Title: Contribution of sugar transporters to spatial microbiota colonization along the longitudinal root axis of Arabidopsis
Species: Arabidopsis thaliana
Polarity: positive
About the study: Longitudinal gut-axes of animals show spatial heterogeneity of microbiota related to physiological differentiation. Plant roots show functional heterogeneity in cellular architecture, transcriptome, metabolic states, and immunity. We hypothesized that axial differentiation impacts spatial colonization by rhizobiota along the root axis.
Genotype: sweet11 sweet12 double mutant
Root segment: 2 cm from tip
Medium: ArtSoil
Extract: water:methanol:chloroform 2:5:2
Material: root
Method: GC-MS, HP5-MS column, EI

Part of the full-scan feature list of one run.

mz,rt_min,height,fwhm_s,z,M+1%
230.1,12.18,2.8e4,2,1,23
348.1,12.18,2.1e4,2,1,31
363.2,12.18,1.0e4,1,1,32
61.0,12.27,1.8e4,2,-,-
218.1,12.27,1.2e4,2,1,21
96.1,12.28,2.6e4,2,-,-
138.1,12.28,1.1e4,2,1,15
185.1,12.28,1.0e4,2,1,17
188.1,12.33,2.7e4,2,1,23
216.1,12.33,1.2e4,2,-,-
174.1,12.35,1.4e4,2,-,-
221.1,12.49,1.5e4,2,1,25
281.0,12.50,1.2e4,2,1,31
355.1,12.50,4.0e4,2,1,38
231.1,12.67,5.0e4,2,1,23
116.1,12.67,4.7e4,2,-,-
132.1,12.67,2.9e4,2,-,-
141.1,12.67,2.5e4,2,1,19
188.1,12.67,2.4e4,2,-,-
74.1,12.67,1.2e4,2,-,-
100.0,12.67,1.0e4,2,-,-
73.1,12.67,7.2e4,2,-,-
117.0,12.67,1.4e4,2,-,-
218.1,12.67,1.2e4,2,1,25
202.1,12.67,9.9e3,2,-,-
217.1,12.82,1.1e4,2,-,-
103.0,12.82,1.2e4,3,-,-
173.1,12.86,4.7e4,2,1,13
156.1,12.86,3.0e4,2,-,-
155.1,12.86,2.6e4,2,-,-
268.0,12.90,1.3e4,2,1,23
199.1,12.90,2.2e4,2,1,15
277.2,12.91,2.6e4,2,1,25
292.2,12.91,1.2e4,2,1,25
97.1,12.96,1.6e4,2,1,15
84.1,12.97,1.0e4,2,-,-
100.1,13.02,1.8e4,2,-,-
217.1,13.04,4.4e4,2,1,21
204.1,13.04,4.3e4,2,1,22
333.2,13.04,1.1e4,2,1,35
190.1,13.25,1.8e4,2,-,-
304.1,13.25,1.1e4,2,-,-
156.1,13.25,6.5e4,2,-,-
157.1,13.25,1.8e4,2,-,-
100.1,13.25,1.0e4,2,-,-
147.1,13.26,3.3e5,2,1,16
73.1,13.26,2.6e5,2,1,10
217.1,13.26,2.2e5,2,-,-
227.1,13.26,1.8e5,1,1,24
203.1,13.26,1.4e5,1,-,-
205.1,13.26,1.2e5,2,1,21
319.2,13.26,1.2e5,2,1,30
103.0,13.26,7.7e4,2,1,11
317.2,13.26,7.1e4,2,1,32
218.1,13.26,6.6e4,2,-,-
204.1,13.26,6.3e4,2,-,-
129.1,13.26,5.7e4,2,-,-
189.1,13.26,4.9e4,2,-,-
128.1,13.26,4.7e4,2,-,-
155.1,13.26,4.4e4,2,-,-
216.1,13.26,3.2e4,1,-,-
117.0,13.26,3.1e4,2,1,16
133.0,13.26,2.9e4,2,-,-
131.0,13.26,2.5e4,2,-,-
126.0,13.26,2.4e4,2,-,-
219.1,13.26,2.4e4,2,1,21
191.1,13.26,2.1e4,2,1,20
188.1,13.26,2.0e4,1,-,-
243.1,13.26,1.8e4,2,-,-
344.2,13.26,1.6e4,1,-,-
130.0,13.26,1.5e4,3,-,-
345.2,13.26,1.3e4,1,-,-
211.1,13.26,1.3e4,1,-,-
139.0,13.26,1.3e4,1,-,-
329.1,13.26,1.0e4,2,-,-
307.1,13.26,6.6e4,2,1,31
277.1,13.26,1.8e4,2,-,-
332.1,13.26,1.6e4,2,-,-
146.1,13.26,1.1e4,2,-,-
101.0,13.26,1.0e4,2,-,-
127.0,13.26,1.4e4,227,-,-
186.1,13.27,2.2e4,2,-,-
117.1,13.43,1.5e4,2,-,-
243.1,13.51,1.0e4,2,-,-
217.1,13.52,2.4e4,2,-,-
292.1,13.52,1.0e4,2,-,-
333.1,13.52,1.3e4,2,1,33
205.1,13.52,2.2e4,2,1,19
103.0,13.52,1.1e4,3,-,-
299.1,13.53,2.6e4,2,1,24
357.1,13.53,2.4e4,2,1,31
156.1,13.56,4.6e5,2,1,15
155.1,13.56,2.0e5,2,-,-
73.1,13.56,2.0e5,2,1,12
245.1,13.56,1.5e5,2,1,21
75.0,13.56,7.2e4,4,1,9
203.1,13.56,5.7e4,2,-,-
347.2,13.56,3.9e4,2,1,33
128.1,13.56,3.8e4,2,-,-
131.0,13.56,3.8e4,2,-,-
145.1,13.56,2.4e4,2,-,-
227.1,13.56,2.0e4,2,-,-
133.0,13.56,1.9e4,3,-,-
100.0,13.56,1.9e4,2,-,-
114.1,13.56,1.8e4,2,-,-
139.1,13.56,1.7e4,2,-,-
204.1,13.56,1.7e4,2,-,-
230.1,13.56,1.6e4,2,-,-
130.0,13.56,1.5e4,3,-,-
362.2,13.56,1.5e4,2,1,29
116.0,13.56,1.4e4,2,-,-
142.1,13.56,1.2e4,2,-,-
188.1,13.56,1.2e4,2,-,-
132.0,13.56,1.1e4,2,-,-
229.1,13.56,2.7e4,2,-,-
126.0,13.56,2.2e4,2,-,-
301.1,13.56,1.6e4,2,1,30
273.1,13.56,1.4e4,2,1,24
129.0,13.56,1.3e4,3,-,-
115.0,13.56,1.2e4,2,-,-
257.1,13.56,1.2e4,2,-,-
218.1,13.57,4.2e4,2,-,-
232.1,13.57,1.8e4,2,1,27
217.1,13.57,1.5e5,1,-,-
219.1,13.57,1.8e4,2,1,20
450.2,13.58,1.5e4,2,1,37
292.1,13.62,1.6e4,2,1,27
295.1,13.69,1.0e4,1,1,25
334.2,13.84,1.1e4,2,1,30
204.1,13.87,1.3e4,2,1,24
429.1,13.89,2.5e4,2,1,42
221.1,13.89,1.5e4,2,1,23
355.1,13.89,1.3e4,2,1,36
191.0,13.97,1.1e4,1,1,19
204.1,13.97,2.1e4,1,1,19
73.1,14.01,6.6e4,3,1,11
273.1,14.01,1.0e5,2,1,25
347.1,14.01,2.6e4,2,1,32
375.1,14.01,2.5e4,2,1,32
211.0,14.01,1.3e4,2,1,19
465.2,14.01,1.2e4,2,1,40
363.1,14.01,2.4e4,2,1,34
258.2,14.08,3.6e4,2,1,21
117.0,14.08,1.4e4,2,-,-
285.2,14.08,1.3e4,2,1,30
73.1,14.28,1.0e5,2,1,9
173.0,14.28,5.6e4,2,1,16
157.0,14.28,3.9e4,2,1,16
316.1,14.28,3.6e4,2,1,23
290.1,14.29,2.9e4,2,1,26
133.0,14.29,1.4e4,3,-,-
129.0,14.29,1.4e4,2,-,-
246.1,14.29,9.9e3,2,-,-
245.1,14.29,2.4e4,4,-,-
228.1,14.44,1.4e4,2,1,23
173.0,14.50,1.4e4,2,1,19
157.0,14.50,1.0e4,2,1,15
217.1,14.53,2.4e4,2,-,-
103.0,14.53,2.0e4,2,1,12
307.1,14.53,1.8e4,2,1,31
205.1,14.59,1.7e4,2,1,19
217.1,14.59,2.9e4,3,1,24
133.0,14.59,1.1e4,2,-,-
331.2,14.60,2.4e5,1,1,30
73.1,14.60,1.9e5,2,1,11
188.1,14.60,8.6e4,2,-,-
187.1,14.60,6.2e4,2,-,-
243.1,14.60,5.1e4,2,1,27
189.1,14.60,4.6e4,2,-,-
100.0,14.60,4.5e4,2,-,-
201.1,14.60,3.3e4,2,-,-
261.1,14.60,2.8e4,2,-,-
316.1,14.60,2.8e4,2,-,-
171.1,14.60,2.5e4,2,-,-
146.1,14.60,2.3e4,2,-,-
357.1,14.60,2.3e4,1,1,39
173.1,14.60,2.0e4,2,-,-
356.2,14.60,1.9e4,1,-,-
330.2,14.60,1.6e4,2,-,-
130.0,14.60,1.6e4,2,-,-
245.1,14.60,1.6e4,2,-,-
258.1,14.60,1.4e4,2,-,-
172.1,14.60,1.3e4,2,-,-
190.1,14.60,1.3e4,2,-,-
72.1,14.60,1.1e4,2,-,-
317.1,14.60,1.1e4,2,-,-
431.2,14.60,7.0e4,1,1,37
446.2,14.60,6.6e4,1,1,41
174.0,14.60,1.2e4,2,-,-
103.0,14.61,1.6e4,3,1,15
307.1,14.61,1.8e4,2,1,27
518.3,14.64,1.7e4,2,1,47
428.2,14.64,1.1e4,2,1,38
190.0,14.75,1.3e4,2,-,-
163.0,14.75,1.3e4,2,1,18
232.1,14.75,1.0e4,2,-,-
319.2,14.75,7.1e5,2,1,31
205.1,14.75,4.9e5,2,1,19
73.1,14.75,3.9e5,2,1,9
147.1,14.75,3.8e5,3,1,16
